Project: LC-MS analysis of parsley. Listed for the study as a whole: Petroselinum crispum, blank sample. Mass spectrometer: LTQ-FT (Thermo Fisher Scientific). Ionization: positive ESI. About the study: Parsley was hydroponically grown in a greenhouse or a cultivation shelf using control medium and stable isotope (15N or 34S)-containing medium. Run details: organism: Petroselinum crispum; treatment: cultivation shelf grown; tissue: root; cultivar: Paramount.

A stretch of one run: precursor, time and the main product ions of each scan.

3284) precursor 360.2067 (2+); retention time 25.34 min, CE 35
small [0-10%]: 114.969,208.971,258.488,259.097,294.472. medium [10-40%]: 177.072,190.004,203.189,295.221. large [40-100%]: 379.415.

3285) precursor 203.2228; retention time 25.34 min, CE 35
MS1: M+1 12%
small [0-10%]: 112.014. large [40-100%]: 129.022.

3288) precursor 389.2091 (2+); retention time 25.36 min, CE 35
small [0-10%]: 144.964,162.922,177.093,190.047,203.288. medium [10-40%]: 320.897,338.907. large [40-100%]: 379.286.

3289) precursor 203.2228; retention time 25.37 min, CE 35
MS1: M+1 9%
small [0-10%]: 112.016. large [40-100%]: 129.013.

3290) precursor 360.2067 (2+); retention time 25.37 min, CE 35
small [0-10%]: 114.944,258.743,294.326,295.098,316.345,342.168. medium [10-40%]: 177.044,190.085,203.234. large [40-100%]: 379.398.

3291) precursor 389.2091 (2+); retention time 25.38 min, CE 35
small [0-10%]: 162.891,177.021,190.106,203.174,320.190,321.997. medium [10-40%]: 320.887,338.906,380.276. large [40-100%]: 379.291.

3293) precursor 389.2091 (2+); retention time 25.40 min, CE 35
small [0-10%]: 144.920,162.908,176.974,190.181,203.276,322.023. medium [10-40%]: 320.832,338.876,380.364. large [40-100%]: 379.323.

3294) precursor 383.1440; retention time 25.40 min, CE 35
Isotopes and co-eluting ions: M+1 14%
small [0-10%]: 203.136,217.135,227.070,245.158,308.290,348.252. medium [10-40%]: 221.043,347.110. large [40-100%]: 263.114,365.138.

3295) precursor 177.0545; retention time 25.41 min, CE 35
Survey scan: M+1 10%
large [40-100%]: 144.913.

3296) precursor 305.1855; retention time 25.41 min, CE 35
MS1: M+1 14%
small [0-10%]: 155.120,177.043. large [40-100%]: 234.087.

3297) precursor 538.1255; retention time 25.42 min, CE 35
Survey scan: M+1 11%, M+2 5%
small [0-10%]: 231.171,306.125,317.047. medium [10-40%]: 520.272. large [40-100%]: 334.139,409.167.

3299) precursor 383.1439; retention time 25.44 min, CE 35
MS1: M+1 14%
small [0-10%]: 203.067,217.092,221.115,227.064,245.119,329.202,348.181. medium [10-40%]: 347.149. large [40-100%]: 263.064,365.169.

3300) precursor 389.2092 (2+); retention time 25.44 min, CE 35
small [0-10%]: 144.973,162.863,177.028,190.069,203.181. medium [10-40%]: 320.796,338.857,380.295. large [40-100%]: 379.306.

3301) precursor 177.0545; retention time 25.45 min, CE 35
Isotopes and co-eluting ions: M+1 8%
large [40-100%]: 144.927.

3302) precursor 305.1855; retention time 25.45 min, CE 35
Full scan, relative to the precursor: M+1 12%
small [0-10%]: 155.092,177.040. large [40-100%]: 234.082.

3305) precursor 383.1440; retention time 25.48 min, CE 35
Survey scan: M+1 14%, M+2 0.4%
small [0-10%]: 203.183,217.098,227.129,245.064,329.187,348.144. medium [10-40%]: 221.090,347.169. large [40-100%]: 263.156,365.148.

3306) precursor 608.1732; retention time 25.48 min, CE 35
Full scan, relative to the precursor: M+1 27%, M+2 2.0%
small [0-10%]: 478.960,590.327. medium [10-40%]: 317.092. large [40-100%]: 446.195.

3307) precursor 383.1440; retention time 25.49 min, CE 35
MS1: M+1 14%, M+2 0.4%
small [0-10%]: 204.129,221.078,222.092,246.165,348.248,349.132. medium [10-40%]: 263.078,365.159. large [40-100%]: 264.050,366.171.

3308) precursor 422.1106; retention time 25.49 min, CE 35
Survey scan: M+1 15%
small [0-10%]: 245.132,386.209,404.302. medium [10-40%]: 171.002. large [40-100%]: 260.089.

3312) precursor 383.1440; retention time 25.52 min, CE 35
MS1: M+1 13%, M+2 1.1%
small [0-10%]: 203.088,204.107,221.092,347.188,349.257. medium [10-40%]: 348.237. large [40-100%]: 263.079,264.141,365.164,366.189.

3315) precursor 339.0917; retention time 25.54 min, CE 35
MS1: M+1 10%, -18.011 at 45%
small [0-10%]: 158.858,295.046,302.202. medium [10-40%]: 145.066,176.954,219.060,297.888,303.126. large [40-100%]: 320.291,321.062.

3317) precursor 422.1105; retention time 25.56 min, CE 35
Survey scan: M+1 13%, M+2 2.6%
small [0-10%]: 386.083,404.204. medium [10-40%]: 170.940. large [40-100%]: 260.000.

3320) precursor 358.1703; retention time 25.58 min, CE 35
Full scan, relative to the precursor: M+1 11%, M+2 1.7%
small [0-10%]: 178.999,201.087,298.157,312.265,315.175,317.344. medium [10-40%]: 259.049,312.931. large [40-100%]: 151.055,294.755.

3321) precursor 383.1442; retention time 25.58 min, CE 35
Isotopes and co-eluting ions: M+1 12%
small [0-10%]: 203.108,204.170,217.152,221.116,222.104. medium [10-40%]: 263.059,348.154,365.179. large [40-100%]: 264.051,366.239.

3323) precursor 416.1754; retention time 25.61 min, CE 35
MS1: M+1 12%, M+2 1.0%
small [0-10%]: 162.890,223.092,302.956,399.101. medium [10-40%]: 338.413. large [40-100%]: 321.029,339.029.

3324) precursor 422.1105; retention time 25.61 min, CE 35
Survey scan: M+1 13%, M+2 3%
small [0-10%]: 171.945,302.044,386.137,405.206. medium [10-40%]: 170.931,261.037,404.132. large [40-100%]: 260.050.

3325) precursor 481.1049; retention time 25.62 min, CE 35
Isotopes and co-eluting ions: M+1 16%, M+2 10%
small [0-10%]: 305.206,463.180. large [40-100%]: 352.081.

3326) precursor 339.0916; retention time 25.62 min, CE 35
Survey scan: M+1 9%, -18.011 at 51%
small [0-10%]: 145.018,162.988,218.935,267.336,296.981,303.138. medium [10-40%]: 320.277,322.195. large [40-100%]: 298.023,321.105.

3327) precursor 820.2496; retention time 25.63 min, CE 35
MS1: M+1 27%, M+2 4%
medium [10-40%]: 413.267,722.135. large [40-100%]: 612.467.

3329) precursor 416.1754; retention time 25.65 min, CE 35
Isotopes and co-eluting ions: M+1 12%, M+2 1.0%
small [0-10%]: 222.974,303.004,320.135,338.301,397.775,398.811. large [40-100%]: 320.845,339.017.

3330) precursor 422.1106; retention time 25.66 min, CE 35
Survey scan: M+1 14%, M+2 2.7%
small [0-10%]: 172.021,302.111,386.094,405.124. medium [10-40%]: 170.957,261.068,404.127. large [40-100%]: 260.008.

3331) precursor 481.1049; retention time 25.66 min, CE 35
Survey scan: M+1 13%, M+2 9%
small [0-10%]: 305.241,335.080,463.253. large [40-100%]: 352.169.

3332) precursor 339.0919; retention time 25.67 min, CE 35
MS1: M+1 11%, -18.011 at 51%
small [0-10%]: 267.724,292.782,303.350,306.060. medium [10-40%]: 162.969,298.168,329.737,330.800. large [40-100%]: 320.307,321.127.

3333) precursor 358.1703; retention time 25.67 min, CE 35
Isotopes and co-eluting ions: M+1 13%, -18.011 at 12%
small [0-10%]: 132.922,258.724,269.117,273.045,316.391. medium [10-40%]: 295.076,312.859,339.963. large [40-100%]: 151.012,340.735.

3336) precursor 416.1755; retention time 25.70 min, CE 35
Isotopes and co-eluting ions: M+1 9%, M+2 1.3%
small [0-10%]: 162.885,222.933,302.776,397.763. medium [10-40%]: 398.763. large [40-100%]: 320.853,338.921.

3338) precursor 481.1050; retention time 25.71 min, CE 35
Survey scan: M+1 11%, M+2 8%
small [0-10%]: 305.217,335.058,463.276. large [40-100%]: 352.169.

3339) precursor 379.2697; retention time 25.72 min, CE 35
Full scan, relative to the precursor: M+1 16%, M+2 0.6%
small [0-10%]: 112.015,130.121,233.158,234.073. medium [10-40%]: 129.074,361.292,362.365. large [40-100%]: 305.206,306.199.

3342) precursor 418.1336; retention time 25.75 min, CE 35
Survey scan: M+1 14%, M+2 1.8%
small [0-10%]: 133.966,136.021,338.286,340.069. medium [10-40%]: 152.042,170.004,332.164. large [40-100%]: 356.199,374.188,400.264.

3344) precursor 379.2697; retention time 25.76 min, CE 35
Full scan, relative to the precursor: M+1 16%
small [0-10%]: 111.991,130.135,233.202,234.165,250.931. medium [10-40%]: 129.041,361.334,362.279. large [40-100%]: 305.220,306.268.

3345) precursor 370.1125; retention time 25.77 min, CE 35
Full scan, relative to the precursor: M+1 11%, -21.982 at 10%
small [0-10%]: 161.927,289.286,299.272,305.265,310.329,328.805,355.055,360.903. medium [10-40%]: 352.184. large [40-100%]: 207.988.

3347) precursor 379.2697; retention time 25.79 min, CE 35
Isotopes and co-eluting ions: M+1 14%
small [0-10%]: 112.034,233.160,234.183,362.284. medium [10-40%]: 129.080,361.304. large [40-100%]: 305.190.

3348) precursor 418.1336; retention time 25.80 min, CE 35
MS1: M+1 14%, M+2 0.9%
small [0-10%]: 133.977,338.217,339.931. medium [10-40%]: 152.005,170.049,332.251,356.205. large [40-100%]: 374.202,400.170.

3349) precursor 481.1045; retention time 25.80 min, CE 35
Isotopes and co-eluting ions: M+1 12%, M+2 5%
small [0-10%]: 463.141,464.297. large [40-100%]: 352.134,353.102.

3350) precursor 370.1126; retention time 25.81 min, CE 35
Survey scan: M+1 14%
small [0-10%]: 162.064,190.007,310.107,323.804,328.942,341.305,347.686,352.998. medium [10-40%]: 352.077. large [40-100%]: 208.074.

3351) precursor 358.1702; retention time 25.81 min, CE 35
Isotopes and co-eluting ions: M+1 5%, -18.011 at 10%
small [0-10%]: 269.997,296.303,335.819. medium [10-40%]: 229.059,312.161,314.035,317.002,341.106. large [40-100%]: 294.999,340.335.

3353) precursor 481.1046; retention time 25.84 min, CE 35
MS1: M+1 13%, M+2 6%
small [0-10%]: 463.160,464.272. medium [10-40%]: 353.106. large [40-100%]: 352.131.

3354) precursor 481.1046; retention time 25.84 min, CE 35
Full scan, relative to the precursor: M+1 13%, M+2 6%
small [0-10%]: 336.086,465.284. medium [10-40%]: 352.066,464.168. large [40-100%]: 353.155,354.114.

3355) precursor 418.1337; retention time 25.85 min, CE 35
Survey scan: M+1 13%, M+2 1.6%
small [0-10%]: 134.070,338.246,372.202,406.090. medium [10-40%]: 152.015,170.058,332.280. large [40-100%]: 356.272,374.225,400.255.

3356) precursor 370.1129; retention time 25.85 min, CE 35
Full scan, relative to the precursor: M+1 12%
small [0-10%]: 121.884,190.095,289.105,308.000,324.090,326.387,328.849,358.043. medium [10-40%]: 352.073. large [40-100%]: 208.062.

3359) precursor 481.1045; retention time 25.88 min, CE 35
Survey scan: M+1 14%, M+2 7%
small [0-10%]: 353.103,463.156. large [40-100%]: 352.121.

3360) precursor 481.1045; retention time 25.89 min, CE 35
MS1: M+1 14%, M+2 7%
small [0-10%]: 335.191,336.143,464.157,465.180. medium [10-40%]: 352.167. large [40-100%]: 353.100,354.073.

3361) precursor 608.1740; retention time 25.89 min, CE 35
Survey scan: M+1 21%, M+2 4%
small [0-10%]: 479.086,590.152. medium [10-40%]: 317.059. large [40-100%]: 446.216.

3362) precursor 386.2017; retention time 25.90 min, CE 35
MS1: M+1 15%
medium [10-40%]: 115.105,259.276,325.868,369.295. large [40-100%]: 188.097,224.057,296.169,350.110,367.796,368.398.

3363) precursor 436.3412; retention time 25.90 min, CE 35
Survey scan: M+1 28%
small [0-10%]: 152.106,307.056,398.074,417.409. medium [10-40%]: 289.272,390.659,399.993,418.259,427.117. large [40-100%]: 391.264.

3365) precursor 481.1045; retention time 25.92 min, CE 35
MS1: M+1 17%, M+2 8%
small [0-10%]: 336.066,464.181,465.139. medium [10-40%]: 352.162. large [40-100%]: 353.145,354.111.

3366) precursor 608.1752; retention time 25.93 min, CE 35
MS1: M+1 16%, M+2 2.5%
small [0-10%]: 479.134,590.306. medium [10-40%]: 317.135. large [40-100%]: 446.178.

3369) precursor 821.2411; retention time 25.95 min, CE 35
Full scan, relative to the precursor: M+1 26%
large [40-100%]: 535.204,740.893,803.255.

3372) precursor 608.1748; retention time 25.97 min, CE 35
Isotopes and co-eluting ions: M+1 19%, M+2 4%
small [0-10%]: 479.090,533.291. medium [10-40%]: 317.155. large [40-100%]: 446.190.

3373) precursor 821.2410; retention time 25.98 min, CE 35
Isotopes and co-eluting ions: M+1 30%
medium [10-40%]: 269.055. large [40-100%]: 641.233,688.072,723.279,735.113.

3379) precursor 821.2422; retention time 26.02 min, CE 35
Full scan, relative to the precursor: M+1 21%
large [40-100%]: 658.260,802.322.

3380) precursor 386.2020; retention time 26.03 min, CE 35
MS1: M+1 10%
medium [10-40%]: 168.939,188.079,224.099,258.787,270.220,296.221,350.116,352.119. large [40-100%]: 368.002,369.007.

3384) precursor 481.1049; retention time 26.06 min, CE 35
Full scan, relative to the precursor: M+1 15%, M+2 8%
small [0-10%]: 335.152,463.199. large [40-100%]: 352.106.

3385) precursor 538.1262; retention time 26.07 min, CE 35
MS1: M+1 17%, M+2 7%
small [0-10%]: 231.160,306.114,317.102,521.273. medium [10-40%]: 335.179,410.199,520.206. large [40-100%]: 334.103,409.102.

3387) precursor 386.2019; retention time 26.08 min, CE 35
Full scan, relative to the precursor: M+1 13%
small [0-10%]: 188.134,345.020. medium [10-40%]: 173.209,205.955,224.035,296.107,340.343,341.684,377.196. large [40-100%]: 368.161.

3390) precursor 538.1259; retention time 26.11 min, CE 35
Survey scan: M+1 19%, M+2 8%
small [0-10%]: 231.116,306.144,317.177,335.202,410.094. medium [10-40%]: 520.226. large [40-100%]: 334.103,409.122.

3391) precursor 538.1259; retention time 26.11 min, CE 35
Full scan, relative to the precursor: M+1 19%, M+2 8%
small [0-10%]: 307.103,308.190,522.208. medium [10-40%]: 409.134,521.174. large [40-100%]: 334.157,335.125,336.043,410.129,411.120.

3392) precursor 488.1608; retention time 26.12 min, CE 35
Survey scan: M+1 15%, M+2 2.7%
small [0-10%]: 231.192,294.871,358.969,469.112,470.050,480.064. medium [10-40%]: 406.270. large [40-100%]: 248.921,407.058,424.711.

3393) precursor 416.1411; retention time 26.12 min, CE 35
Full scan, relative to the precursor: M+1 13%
small [0-10%]: 135.010,269.033,338.374,352.141,370.097,398.918. medium [10-40%]: 320.862,398.081. large [40-100%]: 151.959,339.016.

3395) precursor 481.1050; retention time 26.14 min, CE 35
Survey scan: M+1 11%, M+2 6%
small [0-10%]: 335.038,463.214. large [40-100%]: 352.050.

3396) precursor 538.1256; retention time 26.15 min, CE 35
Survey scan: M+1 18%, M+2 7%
small [0-10%]: 307.071,308.195. medium [10-40%]: 409.161,521.220,522.217. large [40-100%]: 334.081,335.058,336.044,410.122,411.122.

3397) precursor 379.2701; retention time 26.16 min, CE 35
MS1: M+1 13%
small [0-10%]: 112.015,115.059,234.176,248.211,263.154,322.363. medium [10-40%]: 129.067,361.292,362.372. large [40-100%]: 305.195.

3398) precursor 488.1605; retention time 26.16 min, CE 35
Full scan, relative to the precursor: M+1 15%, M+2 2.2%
small [0-10%]: 294.699,388.734,423.988,470.374,471.256. medium [10-40%]: 230.971,406.287. large [40-100%]: 249.042,406.978,424.799.

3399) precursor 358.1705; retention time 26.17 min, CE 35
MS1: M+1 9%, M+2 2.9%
small [0-10%]: 229.179,292.131,312.889,317.251. medium [10-40%]: 197.164,294.897,314.369,326.050. large [40-100%]: 340.190,340.876.

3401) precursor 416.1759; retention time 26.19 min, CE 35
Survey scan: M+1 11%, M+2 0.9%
small [0-10%]: 162.855,222.891,356.228. medium [10-40%]: 152.023. large [40-100%]: 320.762,338.949.

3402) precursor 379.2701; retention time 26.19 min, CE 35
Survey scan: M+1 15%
small [0-10%]: 112.050,115.008,234.112,248.209,263.092,308.284. medium [10-40%]: 129.089,361.276,362.362. large [40-100%]: 305.205.

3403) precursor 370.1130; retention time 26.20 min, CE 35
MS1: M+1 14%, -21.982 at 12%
small [0-10%]: 190.038,282.177,300.270,311.017,327.124,353.193,355.000,361.260. medium [10-40%]: 352.182. large [40-100%]: 208.102.

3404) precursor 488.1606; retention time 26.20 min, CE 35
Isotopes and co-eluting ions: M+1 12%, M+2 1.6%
small [0-10%]: 231.120,260.234,288.909,294.796. medium [10-40%]: 401.357,406.375,407.039,424.201. large [40-100%]: 249.013,424.871.

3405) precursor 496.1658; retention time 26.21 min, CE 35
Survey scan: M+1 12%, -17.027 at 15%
small [0-10%]: 284.773,367.293,407.701,460.751. medium [10-40%]: 206.998,303.028,356.201. large [40-100%]: 267.043,320.804,339.015.

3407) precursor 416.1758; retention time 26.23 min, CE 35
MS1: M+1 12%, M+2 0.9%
small [0-10%]: 152.029,162.895,302.999,398.362,399.004. large [40-100%]: 320.797,338.823.

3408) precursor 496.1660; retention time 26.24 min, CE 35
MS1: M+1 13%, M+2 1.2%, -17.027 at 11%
medium [10-40%]: 145.003,162.877,207.032,478.012,478.882. large [40-100%]: 267.080,302.888,321.084,338.918,356.133.

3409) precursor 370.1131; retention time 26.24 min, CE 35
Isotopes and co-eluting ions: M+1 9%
small [0-10%]: 189.933,280.122,289.338,304.171,305.783,328.330,352.064,353.070. medium [10-40%]: 361.057. large [40-100%]: 208.042.

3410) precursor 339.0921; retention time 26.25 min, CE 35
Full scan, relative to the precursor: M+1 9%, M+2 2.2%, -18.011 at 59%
small [0-10%]: 183.029,260.866,267.119,302.751,322.314. medium [10-40%]: 162.897,176.994,304.231. large [40-100%]: 219.085,321.175.

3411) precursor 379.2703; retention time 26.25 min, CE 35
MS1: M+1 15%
small [0-10%]: 111.992,115.025,234.238,263.072,322.290,335.270. medium [10-40%]: 129.082,362.400. large [40-100%]: 305.282,361.303.

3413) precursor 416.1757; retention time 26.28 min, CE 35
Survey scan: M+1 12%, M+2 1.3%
small [0-10%]: 162.941,222.839,302.928,320.331,398.217,398.966. large [40-100%]: 320.980,338.809.

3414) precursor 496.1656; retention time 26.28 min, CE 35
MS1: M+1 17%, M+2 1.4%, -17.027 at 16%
medium [10-40%]: 162.925,207.095,231.064,320.378,443.040. large [40-100%]: 267.168,302.945,321.006,338.898,356.201.

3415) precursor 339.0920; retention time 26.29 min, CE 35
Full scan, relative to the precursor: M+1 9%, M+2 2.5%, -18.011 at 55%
small [0-10%]: 160.005,201.111,329.939. medium [10-40%]: 162.979,177.143,183.055,303.277,304.158. large [40-100%]: 219.074,320.896.

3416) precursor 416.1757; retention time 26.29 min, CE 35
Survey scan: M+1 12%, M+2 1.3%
small [0-10%]: 163.937,304.046,371.170,398.329. medium [10-40%]: 320.962,321.918,399.157,399.983. large [40-100%]: 338.852,339.881.

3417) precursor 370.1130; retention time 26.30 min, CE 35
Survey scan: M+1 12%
small [0-10%]: 162.039,166.185,282.246,305.178,326.179,327.378,352.113,352.766,360.905. large [40-100%]: 208.098.

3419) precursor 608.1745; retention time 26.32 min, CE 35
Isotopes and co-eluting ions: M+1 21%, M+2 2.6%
small [0-10%]: 479.137,590.272. medium [10-40%]: 317.164. large [40-100%]: 446.227.

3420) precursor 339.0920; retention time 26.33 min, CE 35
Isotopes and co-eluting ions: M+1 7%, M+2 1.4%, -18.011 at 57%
small [0-10%]: 159.974,183.066,201.051. medium [10-40%]: 162.899,177.017,303.190,320.342. large [40-100%]: 219.126,304.243,321.165.

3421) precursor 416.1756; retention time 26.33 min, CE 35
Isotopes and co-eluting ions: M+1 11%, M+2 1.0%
small [0-10%]: 223.094,327.990,338.246,377.767,407.724. medium [10-40%]: 320.877,399.780. large [40-100%]: 321.962,338.939,339.977.

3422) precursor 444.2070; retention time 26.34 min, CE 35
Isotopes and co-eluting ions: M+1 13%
small [0-10%]: 270.996,304.376,311.371,357.094,400.244. medium [10-40%]: 369.356,426.269. large [40-100%]: 211.978,297.141,315.112.

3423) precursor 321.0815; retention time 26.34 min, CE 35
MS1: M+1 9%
small [0-10%]: 97.015,126.983,259.093,279.914. medium [10-40%]: 144.983,275.143,284.979,302.288. large [40-100%]: 162.913,303.109.

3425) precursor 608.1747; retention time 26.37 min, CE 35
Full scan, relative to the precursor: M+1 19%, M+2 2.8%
small [0-10%]: 479.104,590.187. medium [10-40%]: 317.094. large [40-100%]: 446.147.

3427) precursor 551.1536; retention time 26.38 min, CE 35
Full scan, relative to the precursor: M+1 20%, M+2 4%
small [0-10%]: 170.991,260.029,533.186. large [40-100%]: 389.186.

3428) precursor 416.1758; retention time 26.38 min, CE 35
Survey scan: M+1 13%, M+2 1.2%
small [0-10%]: 145.065,327.057,370.947,408.304. medium [10-40%]: 320.807,398.964,399.736. large [40-100%]: 321.829,338.949,339.975.

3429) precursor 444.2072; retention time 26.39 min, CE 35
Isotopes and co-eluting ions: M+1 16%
medium [10-40%]: 201.222,400.409,403.103,414.426,419.824,426.129,427.238. large [40-100%]: 212.042,297.041,315.177.

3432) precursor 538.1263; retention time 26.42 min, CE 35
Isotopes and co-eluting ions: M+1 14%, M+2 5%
small [0-10%]: 231.086,306.143,317.171,473.794. medium [10-40%]: 520.162. large [40-100%]: 334.045,409.173.

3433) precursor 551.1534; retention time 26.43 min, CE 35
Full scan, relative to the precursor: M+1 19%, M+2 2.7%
small [0-10%]: 170.967,227.980,260.035,422.056,431.205,533.304. large [40-100%]: 389.129.

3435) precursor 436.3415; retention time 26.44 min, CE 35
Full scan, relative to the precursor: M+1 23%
small [0-10%]: 289.044,296.732,356.030,390.204,412.692,420.875,421.765. medium [10-40%]: 274.040,418.182. large [40-100%]: 391.157.
